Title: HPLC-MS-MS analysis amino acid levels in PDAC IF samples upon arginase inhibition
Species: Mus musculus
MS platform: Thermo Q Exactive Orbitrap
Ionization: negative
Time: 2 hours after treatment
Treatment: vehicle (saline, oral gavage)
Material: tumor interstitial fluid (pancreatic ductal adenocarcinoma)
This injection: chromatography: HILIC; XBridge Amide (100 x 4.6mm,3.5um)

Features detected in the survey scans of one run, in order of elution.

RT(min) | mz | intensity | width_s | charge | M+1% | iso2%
8.56 | 249.120 | 5.9e4 | 7 | - | - | -
8.56 | 297.027 | 5.4e4 | 7 | - | - | -
8.56 | 155.046 | 4.9e4 | 39 | - | - | -
8.56 | 123.077 | 4.7e4 | 9 | - | - | -
8.59 | 387.166 | 3.4e5 | 9 | - | - | -
8.59 | 118.056 | 3.1e5 | 9 | - | - | -
8.59 | 118.054 | 2.8e5 | 11 | - | - | -
8.59 | 264.102 | 2.6e5 | 7 | - | - | -
8.59 | 200.054 | 2.6e5 | 13 | - | - | -
8.59 | 259.091 | 2.3e5 | 7 | - | - | -
8.59 | 123.066 | 2.1e5 | 9 | - | - | -
8.59 | 122.064 | 1.9e5 | 10 | - | - | -
8.59 | 123.058 | 1.5e5 | 9 | - | - | -
8.59 | 310.078 | 1.5e5 | 10 | - | - | -
8.59 | 214.039 | 1.5e5 | 10 | - | - | -
8.59 | 118.017 | 1.4e5 | 14 | - | - | -
8.59 | 256.086 | 1.4e5 | 9 | - | - | -
8.59 | 119.048 | 1.1e5 | 11 | - | - | -
8.59 | 118.057 | 1.0e5 | 12 | - | - | -
8.59 | 261.096 | 9.2e4 | 9 | - | - | -
8.59 | 123.010 | 8.7e4 | 9 | - | - | -
8.59 | 275.065 | 7.5e4 | 6 | - | - | -
8.59 | 280.076 | 7.2e4 | 7 | - | - | -
8.59 | 118.065 | 7.2e4 | 8 | - | - | -
8.59 | 137.036 | 6.9e4 | 20 | - | - | -
8.59 | 191.984 | 5.9e4 | 7 | - | - | -
8.59 | 321.050 | 5.1e4 | 6 | - | - | -
8.59 | 61.020 | 4.5e4 | 7 | - | - | -
8.59 | 292.087 | 4.1e4 | 9 | - | - | -
8.59 | 132.954 | 3.7e4 | 14 | - | - | -
8.59 | 186.077 | 2.7e4 | 13 | - | - | -
8.59 | 159.038 | 2.3e4 | 7 | - | - | -
8.61 | 72.009 | 5.8e5 | 10 | - | - | -
8.61 | 75.013 | 2.3e5 | 11 | - | - | -
8.61 | 216.028 | 1.7e5 | 13 | - | - | -
8.61 | 205.065 | 1.4e5 | 13 | - | - | -
8.61 | 221.039 | 1.0e5 | 10 | - | - | -
8.61 | 345.144 | 8.7e4 | 10 | - | - | -
8.61 | 189.088 | 8.2e4 | 13 | - | - | -
8.61 | 315.089 | 7.1e4 | 7 | - | - | -
8.61 | 219.049 | 6.8e4 | 7 | - | - | -
8.61 | 196.994 | 5.2e4 | 19 | - | - | -
8.61 | 166.088 | 5.1e4 | 7 | - | - | -
8.61 | 138.020 | 5.0e4 | 36 | - | - | -
8.61 | 203.104 | 4.4e4 | 7 | - | - | -
8.63 | 375.154 | 4.3e5 | 10 | 1 | 13 | -
8.63 | 380.165 | 2.1e5 | 10 | - | - | -
8.63 | 89.015 | 1.9e5 | 11 | - | - | -
8.63 | 131.046 | 1.5e5 | 10 | - | - | -
8.63 | 192.104 | 1.4e5 | 13 | - | - | -
8.63 | 152.002 | 7.3e4 | 11 | - | - | -
8.63 | 141.023 | 7.3e4 | 13 | - | - | -
8.63 | 172.048 | 5.1e4 | 9 | - | - | -
8.63 | 229.083 | 4.2e4 | 10 | - | - | -
8.63 | 154.028 | 4.1e4 | 7 | - | - | -
8.63 | 120.020 | 2.9e4 | 13 | - | - | -
8.66 | 196.054 | 5.0e5 | 32 | - | - | -
8.66 | 302.101 | 4.5e5 | 10 | - | - | -
8.66 | 177.041 | 1.9e5 | 19 | - | - | -
8.66 | 160.025 | 1.6e5 | 10 | - | - | -
8.66 | 197.055 | 1.4e5 | 34 | - | - | -
8.66 | 125.001 | 8.0e4 | 17 | - | - | -
8.66 | 166.015 | 7.9e4 | 13 | - | - | -
8.66 | 171.078 | 7.8e4 | 17 | - | - | -
8.66 | 311.094 | 4.1e4 | 7 | - | - | -
8.68 | 292.072 | 7.5e5 | 12 | 1 | 8 | 38
8.68 | 346.128 | 1.6e5 | 10 | - | - | -
8.68 | 398.120 | 1.2e5 | 10 | - | - | -
8.68 | 414.094 | 1.1e5 | 13 | - | - | -
8.68 | 136.892 | 1.0e5 | 13 | - | - | -
8.68 | 287.086 | 4.9e4 | 6 | - | - | -
8.68 | 135.895 | 4.6e4 | 14 | - | - | -
8.68 | 136.863 | 3.1e4 | 14 | - | - | -
8.71 | 127.051 | 7.7e5 | 4 | 1 | 10 | -
8.71 | 324.094 | 4.5e5 | 12 | 1 | 12 | -
8.71 | 134.895 | 3.6e5 | 14 | - | - | -
8.71 | 116.047 | 2.9e5 | 12 | - | - | -
8.71 | 89.001 | 2.3e5 | 13 | - | - | -
8.71 | 331.128 | 1.6e5 | 9 | - | - | -
8.71 | 293.099 | 1.0e5 | 10 | - | - | -
8.71 | 122.025 | 9.5e4 | 102 | - | - | -
8.71 | 267.072 | 8.4e4 | 13 | - | - | -
8.71 | 244.014 | 7.0e4 | 10 | - | - | -
8.71 | 195.061 | 5.8e4 | 17 | - | - | -
8.71 | 260.058 | 5.6e4 | 6 | - | - | -
8.71 | 100.040 | 5.0e4 | 30 | - | - | -
8.71 | 127.981 | 4.6e4 | 15 | - | - | -
8.71 | 170.013 | 3.7e4 | 9 | - | - | -
8.71 | 116.935 | 2.9e4 | 14 | - | - | -
8.71 | 185.093 | 2.5e4 | 22 | - | - | -
8.73 | 133.009 | 5.7e5 | 9 | - | - | -
8.73 | 146.051 | 5.3e5 | 12 | - | - | -
8.73 | 147.043 | 4.0e5 | 12 | - | - | -
8.73 | 168.028 | 3.1e5 | 12 | - | - | -
8.73 | 127.001 | 2.7e5 | 9 | - | - | -
8.73 | 132.973 | 2.2e5 | 7 | - | - | -
8.73 | 145.998 | 2.2e5 | 7 | - | - | -
8.73 | 146.054 | 2.0e5 | 12 | - | - | -
8.73 | 409.163 | 1.9e5 | 9 | - | - | -
8.73 | 146.093 | 1.9e5 | 7 | - | - | -
8.73 | 145.980 | 1.9e5 | 15 | - | - | -
8.73 | 209.030 | 1.8e5 | 12 | - | - | -
8.73 | 128.040 | 1.2e5 | 9 | - | - | -
8.73 | 156.912 | 1.2e5 | 37 | - | - | -
8.73 | 321.095 | 1.1e5 | 6 | - | - | -
8.73 | 146.056 | 9.7e4 | 13 | - | - | -
8.73 | 253.217 | 9.5e4 | 56 | - | - | -
8.73 | 204.004 | 8.7e4 | 12 | - | - | -
8.73 | 234.063 | 6.0e4 | 9 | - | - | -
8.73 | 113.055 | 5.8e4 | 52 | - | - | -
8.73 | 127.996 | 5.6e4 | 19 | - | - | -
8.73 | 143.054 | 5.0e4 | 43 | - | - | -
8.73 | 419.328 | 4.7e4 | 30 | - | - | -
8.73 | 152.110 | 3.9e4 | 6 | - | - | -
8.73 | 112.923 | 3.9e4 | 36 | - | - | -
8.75 | 124.007 | 6.2e5 | 6 | - | - | -
8.75 | 315.081 | 3.2e5 | 9 | 1 | 17 | -
8.75 | 228.049 | 3.0e5 | 12 | - | - | -
8.75 | 107.066 | 2.2e5 | 12 | - | - | -
8.75 | 133.072 | 1.8e5 | 16 | - | - | -
8.75 | 89.015 | 1.7e5 | 13 | - | - | -
8.75 | 90.031 | 8.3e4 | 7 | - | - | -
8.75 | 133.002 | 7.2e4 | 12 | - | - | -
8.75 | 202.988 | 3.4e4 | 25 | - | - | -
8.75 | 187.109 | 3.3e4 | 9 | - | - | -
8.78 | 151.056 | 6.2e5 | 12 | - | - | -
8.78 | 134.049 | 4.7e5 | 12 | - | - | -
8.78 | 331.055 | 4.1e5 | 10 | - | - | -
8.78 | 184.002 | 2.2e5 | 14 | - | - | -
8.78 | 402.165 | 1.8e5 | 10 | - | - | -
8.78 | 156.028 | 1.7e5 | 16 | - | - | -
8.78 | 337.069 | 7.8e4 | 7 | - | - | -
8.78 | 189.040 | 5.7e4 | 15 | - | - | -
8.78 | 90.026 | 5.1e4 | 14 | - | - | -
8.78 | 303.051 | 3.7e4 | 10 | - | - | -
8.78 | 157.124 | 3.5e4 | 34 | - | - | -
8.78 | 190.016 | 3.2e4 | 7 | - | - | -
8.78 | 88.851 | 3.2e4 | 12 | - | - | -
8.80 | 193.035 | 7.5e5 | 12 | 1 | 9 | -
8.80 | 236.988 | 3.4e5 | 10 | - | - | -
8.80 | 281.249 | 3.0e5 | 109 | - | - | -
8.80 | 146.111 | 2.4e5 | 12 | - | - | -
8.80 | 89.048 | 2.4e5 | 22 | - | - | -
8.80 | 145.056 | 2.3e5 | 9 | - | - | -
8.80 | 145.999 | 2.2e5 | 10 | - | - | -
8.80 | 217.083 | 1.5e5 | 12 | - | - | -
8.80 | 112.040 | 1.4e5 | 101 | - | - | -
8.80 | 314.097 | 1.3e5 | 9 | - | - | -
8.80 | 163.025 | 9.1e4 | 30 | - | - | -
8.80 | 353.037 | 8.9e4 | 10 | - | - | -
8.80 | 235.992 | 8.4e4 | 9 | - | - | -
8.80 | 75.022 | 8.1e4 | 19 | - | - | -
8.80 | 275.022 | 7.3e4 | 6 | - | - | -
8.80 | 266.005 | 7.2e4 | 10 | - | - | -
8.80 | 337.059 | 5.4e4 | 7 | - | - | -
8.80 | 145.245 | 5.2e4 | 10 | - | - | -
8.80 | 222.111 | 5.2e4 | 6 | - | - | -
8.80 | 144.878 | 3.9e4 | 7 | - | - | -
8.80 | 137.028 | 3.8e4 | 12 | - | - | -
8.83 | 72.993 | 2.7e5 | 14 | - | - | -
8.83 | 227.065 | 2.6e5 | 12 | - | - | -
8.83 | 244.023 | 2.1e5 | 16 | - | - | -
8.83 | 330.071 | 2.1e5 | 9 | - | - | -
8.83 | 92.035 | 1.8e5 | 39 | - | - | -
8.83 | 279.035 | 1.1e5 | 9 | - | - | -
8.83 | 82.030 | 9.4e4 | 20 | - | - | -
8.83 | 323.029 | 7.5e4 | 10 | - | - | -
8.83 | 313.113 | 7.3e4 | 6 | - | - | -
8.83 | 84.046 | 6.3e4 | 13 | - | - | -
8.83 | 187.025 | 6.0e4 | 9 | - | - | -
8.83 | 145.082 | 5.4e4 | 10 | - | - | -
8.83 | 399.058 | 5.4e4 | 6 | - | - | -
8.85 | 109.041 | 6.2e5 | 15 | - | - | -
8.85 | 133.008 | 2.9e5 | 17 | - | - | -
8.85 | 89.055 | 1.8e5 | 29 | - | - | -
8.85 | 291.131 | 1.7e5 | 10 | - | - | -
8.85 | 181.039 | 1.1e5 | 10 | - | - | -
8.85 | 317.039 | 1.0e5 | 6 | - | - | -
8.85 | 219.978 | 8.8e4 | 13 | - | - | -
8.85 | 110.985 | 8.6e4 | 12 | - | - | -
8.85 | 97.041 | 5.6e4 | 29 | - | - | -
8.85 | 78.959 | 5.6e4 | 9 | - | - | -
8.85 | 183.036 | 5.2e4 | 7 | - | - | -
8.85 | 131.989 | 5.1e4 | 7 | - | - | -
8.85 | 258.050 | 5.1e4 | 6 | - | - | -
8.85 | 129.032 | 5.0e4 | 10 | - | - | -
8.85 | 61.020 | 4.6e4 | 13 | - | - | -
8.85 | 368.027 | 4.4e4 | 6 | - | - | -
8.85 | 133.331 | 3.4e4 | 9 | - | - | -
8.87 | 172.002 | 3.0e5 | 26 | - | - | -
8.87 | 136.037 | 2.7e5 | 10 | - | - | -
8.87 | 146.059 | 2.5e5 | 13 | - | - | -
8.87 | 175.036 | 1.7e5 | 9 | - | - | -
8.87 | 329.087 | 1.7e5 | 9 | - | - | -
8.87 | 132.036 | 1.7e5 | 6 | - | - | -
8.87 | 316.056 | 1.1e5 | 7 | - | - | -
8.87 | 167.878 | 8.1e4 | 33 | - | - | -
8.87 | 281.979 | 7.3e4 | 17 | - | - | -
8.87 | 125.900 | 7.2e4 | 26 | - | - | -
8.87 | 139.045 | 6.5e4 | 7 | - | - | -
8.87 | 123.020 | 4.9e4 | 13 | - | - | -
8.87 | 398.074 | 4.7e4 | 6 | - | - | -
8.87 | 119.031 | 4.0e4 | 13 | - | - | -
8.87 | 203.082 | 3.7e4 | 13 | - | - | -
8.90 | 125.036 | 3.7e5 | 15 | - | - | -
8.90 | 218.994 | 1.7e5 | 9 | - | - | -
8.90 | 145.110 | 1.2e5 | 12 | - | - | -
8.90 | 145.070 | 1.2e5 | 13 | - | - | -
8.90 | 136.044 | 7.3e4 | 9 | - | - | -
8.90 | 321.065 | 6.1e4 | 12 | - | - | -
8.90 | 173.082 | 4.9e4 | 27 | - | - | -
8.90 | 127.040 | 4.5e4 | 7 | - | - | -
8.90 | 325.042 | 4.1e4 | 7 | - | - | -
8.92 | 217.030 | 4.1e5 | 4 | - | - | -
8.92 | 215.082 | 3.6e5 | 6 | - | - | -
8.92 | 83.025 | 3.0e5 | 45 | - | - | -
8.92 | 325.175 | 2.5e5 | 6 | - | - | -
8.92 | 115.040 | 1.9e5 | 23 | - | - | -
8.92 | 325.126 | 1.7e5 | 6 | - | - | -
8.92 | 172.958 | 1.5e5 | 9 | - | - | -
8.92 | 217.079 | 1.4e5 | 7 | - | - | -
8.92 | 126.003 | 1.3e5 | 9 | - | - | -
8.92 | 190.094 | 1.1e5 | 12 | - | - | -
8.92 | 198.018 | 1.1e5 | 9 | - | - | -
8.92 | 108.902 | 9.6e4 | 17 | - | - | -
8.92 | 75.013 | 9.2e4 | 7 | - | - | -
8.92 | 125.001 | 7.2e4 | 7 | - | - | -
8.92 | 350.099 | 6.4e4 | 6 | - | - | -
8.92 | 120.013 | 6.0e4 | 10 | - | - | -
8.92 | 110.899 | 4.4e4 | 17 | - | - | -
8.92 | 155.046 | 4.4e4 | 6 | - | - | -
8.92 | 88.852 | 3.2e4 | 14 | - | - | -
8.95 | 113.036 | 5.2e5 | 10 | - | - | -
8.95 | 359.218 | 4.6e5 | 6 | - | - | -
8.95 | 269.088 | 2.9e5 | 6 | - | - | -
8.95 | 114.020 | 2.8e5 | 12 | - | - | -
8.95 | 162.076 | 2.8e5 | 7 | - | - | -
8.95 | 284.099 | 2.3e5 | 6 | - | - | -
8.95 | 107.039 | 2.3e5 | 10 | - | - | -
8.95 | 288.106 | 2.2e5 | 6 | - | - | -
8.95 | 242.070 | 2.0e5 | 4 | - | - | -
8.95 | 155.059 | 1.7e5 | 7 | - | - | -
8.95 | 312.026 | 1.7e5 | 10 | - | - | -
8.95 | 230.007 | 1.7e5 | 10 | - | - | -
8.95 | 227.059 | 1.6e5 | 6 | - | - | -
8.95 | 288.060 | 1.6e5 | 7 | - | - | -
8.95 | 363.131 | 1.4e5 | 7 | - | - | -
8.95 | 354.201 | 1.3e5 | 4 | - | - | -
8.95 | 137.036 | 1.2e5 | 14 | - | - | -
8.95 | 343.186 | 1.2e5 | 6 | - | - | -
8.95 | 272.973 | 9.6e4 | 9 | - | - | -
8.95 | 341.016 | 9.2e4 | 14 | - | - | -
8.95 | 95.025 | 9.1e4 | 16 | - | - | -
8.95 | 235.018 | 8.6e4 | 9 | - | - | -
8.95 | 110.046 | 8.0e4 | 9 | - | - | -
8.95 | 148.062 | 7.2e4 | 10 | - | - | -
8.95 | 118.080 | 7.0e4 | 4 | - | - | -
8.95 | 258.038 | 6.7e4 | 6 | - | - | -
8.95 | 196.994 | 5.8e4 | 16 | - | - | -
8.95 | 181.975 | 5.4e4 | 9 | - | - | -
8.95 | 222.098 | 5.1e4 | 39 | - | - | -
8.95 | 96.009 | 3.4e4 | 17 | - | - | -
8.97 | 135.096 | 4.5e5 | 11 | - | - | -
8.97 | 251.041 | 4.0e5 | 7 | - | - | -
8.97 | 180.102 | 3.9e5 | 11 | - | - | -
8.97 | 322.104 | 3.0e5 | 9 | - | - | -
8.97 | 326.111 | 2.7e5 | 7 | - | - | -
8.97 | 247.034 | 2.7e5 | 7 | - | - | -
8.97 | 267.963 | 2.5e5 | 9 | - | - | -
8.97 | 397.174 | 2.0e5 | 9 | - | - | -
8.97 | 253.038 | 1.9e5 | 10 | - | - | -
8.97 | 168.078 | 1.8e5 | 11 | - | - | -
8.97 | 306.072 | 1.5e5 | 4 | - | - | -
8.97 | 255.048 | 1.5e5 | 4 | - | - | -
8.97 | 297.061 | 1.4e5 | 4 | - | - | -
8.97 | 444.033 | 1.3e5 | 14 | - | - | -
8.97 | 137.097 | 1.2e5 | 10 | - | - | -
8.97 | 232.023 | 1.1e5 | 6 | - | - | -
8.97 | 349.115 | 1.1e5 | 6 | - | - | -
8.97 | 274.045 | 1.0e5 | 4 | - | - | -
8.97 | 307.093 | 8.7e4 | 7 | - | - | -
8.97 | 381.142 | 8.7e4 | 7 | - | - | -
8.97 | 120.017 | 7.9e4 | 11 | - | - | -
8.97 | 236.030 | 7.2e4 | 7 | - | - | -
8.97 | 278.052 | 7.1e4 | 7 | - | - | -
8.97 | 365.941 | 6.1e4 | 11 | - | - | -
8.97 | 280.236 | 5.1e4 | 76 | - | - | -
8.97 | 269.249 | 3.7e4 | 11 | - | - | -
9.00 | 221.031 | 1.4e5 | 9 | - | - | -
9.00 | 181.072 | 7.2e4 | 17 | - | - | -
9.00 | 208.017 | 7.1e4 | 11 | - | - | -
9.00 | 121.014 | 4.9e4 | 12 | - | - | -
9.02 | 229.023 | 5.6e5 | 11 | - | - | -
9.02 | 276.079 | 1.2e5 | 10 | - | - | -
9.02 | 327.000 | 9.8e4 | 11 | - | - | -
9.02 | 216.028 | 8.9e4 | 16 | - | - | -
9.02 | 255.035 | 6.7e4 | 10 | - | - | -
9.02 | 175.006 | 6.0e4 | 16 | - | - | -
9.02 | 231.021 | 5.5e4 | 6 | - | - | -
9.02 | 263.049 | 5.1e4 | 11 | - | - | -
9.02 | 119.072 | 2.7e4 | 10 | - | - | -
9.04 | 261.050 | 5.5e5 | 10 | - | - | -
9.04 | 252.039 | 4.9e5 | 11 | - | - | -
9.04 | 473.037 | 4.2e5 | 9 | - | - | -
9.04 | 272.065 | 3.6e5 | 11 | - | - | -
9.04 | 263.067 | 1.4e5 | 10 | - | - | -
9.04 | 370.043 | 1.3e5 | 10 | - | - | -
9.04 | 299.989 | 1.1e5 | 11 | - | - | -
9.04 | 397.967 | 1.0e5 | 10 | - | - | -
9.04 | 303.996 | 8.3e4 | 11 | - | - | -
9.04 | 361.044 | 6.9e4 | 9 | - | - | -
9.04 | 289.995 | 6.6e4 | 10 | - | - | -
9.04 | 401.974 | 6.0e4 | 7 | - | - | -
9.04 | 130.081 | 5.4e4 | 14 | - | - | -
9.04 | 424.978 | 5.2e4 | 9 | - | - | -
9.04 | 351.016 | 5.1e4 | 7 | - | - | -
9.04 | 215.015 | 5.0e4 | 11 | - | - | -
9.04 | 268.947 | 4.4e4 | 9 | - | - | -
9.04 | 165.023 | 3.7e4 | 7 | - | - | -
9.07 | 171.007 | 7.0e5 | 14 | - | - | -
9.07 | 134.047 | 4.0e5 | 17 | - | - | -
9.07 | 131.091 | 2.8e5 | 160 | - | - | -
9.07 | 238.892 | 1.9e5 | 10 | - | - | -
9.07 | 314.980 | 1.1e5 | 17 | - | - | -
9.07 | 276.848 | 9.8e4 | 9 | - | - | -
9.07 | 475.035 | 8.7e4 | 9 | - | - | -
9.07 | 156.974 | 7.9e4 | 9 | - | - | -
9.07 | 387.973 | 4.9e4 | 9 | - | - | -
9.07 | 468.020 | 4.8e4 | 9 | - | - | -
9.07 | 78.959 | 4.3e4 | 10 | - | - | -
9.07 | 235.081 | 4.1e4 | 6 | - | - | -
9.07 | 118.041 | 3.3e4 | 23 | - | - | -
9.07 | 121.032 | 3.0e4 | 7 | - | - | -
9.09 | 341.109 | 5.5e5 | 13 | 1 | 18 | -
9.09 | 401.131 | 4.7e5 | 13 | 1 | 12 | -
9.09 | 156.937 | 4.1e5 | 10 | - | - | -
9.09 | 168.991 | 3.8e5 | 13 | - | - | -
9.09 | 157.043 | 3.5e5 | 11 | - | - | -
9.09 | 157.064 | 3.5e5 | 11 | - | - | -
9.09 | 96.969 | 2.3e5 | 13 | - | - | -
9.09 | 310.935 | 2.1e5 | 10 | - | - | -
9.09 | 426.878 | 1.2e5 | 9 | - | - | -
9.09 | 172.986 | 1.1e5 | 11 | - | - | -
9.09 | 128.960 | 1.0e5 | 11 | - | - | -
9.09 | 94.925 | 9.9e4 | 9 | - | - | -
9.09 | 266.968 | 9.1e4 | 10 | - | - | -
9.09 | 268.983 | 7.4e4 | 11 | - | - | -
9.09 | 359.028 | 7.4e4 | 9 | - | - | -
9.09 | 159.965 | 4.4e4 | 10 | - | - | -
9.11 | 338.930 | 5.4e5 | 9 | 1 | 5 | 15
9.11 | 240.952 | 3.1e5 | 10 | - | - | -
9.11 | 186.017 | 2.6e5 | 14 | - | - | -
9.11 | 436.907 | 2.3e5 | 9 | - | - | -
9.11 | 229.012 | 2.1e5 | 13 | - | - | -
9.11 | 97.977 | 1.4e5 | 11 | - | - | -
9.11 | 408.911 | 1.3e5 | 7 | - | - | -
9.11 | 284.979 | 1.2e5 | 11 | - | - | -
9.11 | 228.064 | 1.1e5 | 11 | - | - | -
9.11 | 356.941 | 1.1e5 | 10 | - | - | -
9.11 | 274.104 | 1.0e5 | 9 | - | - | -
9.11 | 139.976 | 1.0e5 | 14 | - | - | -
9.11 | 382.956 | 9.4e4 | 7 | - | - | -
9.11 | 428.875 | 8.8e4 | 7 | - | - | -
9.11 | 457.063 | 8.3e4 | 10 | - | - | -
9.11 | 454.918 | 7.7e4 | 7 | - | - | -
9.11 | 143.971 | 7.6e4 | 11 | - | - | -
9.11 | 156.080 | 7.4e4 | 7 | - | - | -
9.11 | 412.957 | 7.0e4 | 9 | - | - | -
9.11 | 242.950 | 6.5e4 | 7 | - | - | -
9.11 | 364.945 | 5.0e4 | 9 | - | - | -
9.11 | 366.961 | 4.3e4 | 9 | - | - | -
9.11 | 90.031 | 3.5e4 | 6 | - | - | -
9.11 | 457.005 | 3.2e4 | 6 | - | - | -
9.14 | 134.944 | 5.9e5 | 14 | - | - | -
9.14 | 328.901 | 2.0e5 | 10 | - | - | -
9.14 | 330.898 | 1.1e5 | 9 | - | - | -
9.14 | 230.924 | 8.3e4 | 11 | - | - | -
9.14 | 263.097 | 5.6e4 | 9 | - | - | -
9.16 | 261.108 | 2.9e5 | 19 | - | - | -
9.16 | 124.008 | 2.9e5 | 6 | - | - | -
9.16 | 157.198 | 2.0e5 | 11 | - | - | -
9.16 | 190.046 | 1.5e5 | 10 | - | - | -
9.16 | 359.086 | 1.5e5 | 7 | - | - | -
9.16 | 392.938 | 1.4e5 | 7 | - | - | -
9.16 | 410.903 | 1.3e5 | 6 | - | - | -
9.16 | 323.029 | 1.2e5 | 14 | - | - | -
9.16 | 89.002 | 1.0e5 | 23 | - | - | -
9.19 | 322.956 | 5.5e5 | 9 | - | - | -
9.19 | 157.063 | 3.4e5 | 9 | - | - | -
9.19 | 236.065 | 2.7e5 | 21 | - | - | -
9.19 | 420.933 | 2.5e5 | 7 | - | - | -
9.19 | 312.927 | 2.3e5 | 7 | - | - | -
9.19 | 186.038 | 2.3e5 | 10 | - | - | -
9.19 | 294.961 | 1.8e5 | 9 | - | - | -
9.19 | 269.004 | 1.6e5 | 10 | - | - | -
9.19 | 376.964 | 1.4e5 | 6 | - | - | -
9.19 | 214.950 | 9.2e4 | 7 | - | - | -
9.19 | 483.134 | 9.2e4 | 7 | - | - | -
9.19 | 112.023 | 4.2e4 | 14 | - | - | -
9.21 | 224.978 | 5.0e5 | 10 | - | - | -
